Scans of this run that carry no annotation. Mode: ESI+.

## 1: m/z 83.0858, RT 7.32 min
55.055 100
56.050 39
72.918 16

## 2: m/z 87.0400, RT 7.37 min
56.965 89
59.050 49
69.034 100
70.066 84
71.013 44
85.087 38

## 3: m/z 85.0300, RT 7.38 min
56.965 5
57.034 10
67.055 12
76.903 5
85.029 100

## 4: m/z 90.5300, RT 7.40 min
56.966 76
65.039 10
72.045 15
72.081 100

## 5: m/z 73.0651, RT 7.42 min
55.055 34
55.932 15
56.050 26
60.418 15
73.065 100

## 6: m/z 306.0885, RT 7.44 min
219.049 32
232.057 57
249.101 27
250.109 78
251.112 23
259.080 41
272.051 44
287.075 100
288.078 28
306.089 44

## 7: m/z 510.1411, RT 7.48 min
200.107 10
217.052 6
229.097 34
250.110 9
256.096 8
257.083 6
285.078 22
287.138 9
303.089 100
304.092 11

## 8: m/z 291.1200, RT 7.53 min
190.041 32
202.041 75
207.104 34
217.052 27
219.068 27
232.088 23
242.072 100
260.083 23
273.115 44
274.063 11

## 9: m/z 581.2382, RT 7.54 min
140.070 10
164.026 15
217.053 8
230.060 9
250.109 32
257.084 9
272.047 8
285.078 52
303.088 100
304.091 10

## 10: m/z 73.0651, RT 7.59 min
55.055 48
56.050 15
60.263 10
73.065 100

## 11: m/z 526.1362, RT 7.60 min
140.070 9
164.026 8
217.052 7
230.060 7
250.109 23
257.083 8
285.078 44
286.081 6
303.088 100
304.091 12

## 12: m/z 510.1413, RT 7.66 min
140.070 9
164.026 8
217.052 7
230.060 7
250.109 22
257.083 8
272.047 6
285.078 42
303.089 100
304.092 12

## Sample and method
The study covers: Bacteria, Fungi
Mass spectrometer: Q Exactive Plus
Study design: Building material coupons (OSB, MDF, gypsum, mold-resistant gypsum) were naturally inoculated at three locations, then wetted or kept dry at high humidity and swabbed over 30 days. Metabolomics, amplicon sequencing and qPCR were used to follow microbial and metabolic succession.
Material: building material coupon swab
Setting: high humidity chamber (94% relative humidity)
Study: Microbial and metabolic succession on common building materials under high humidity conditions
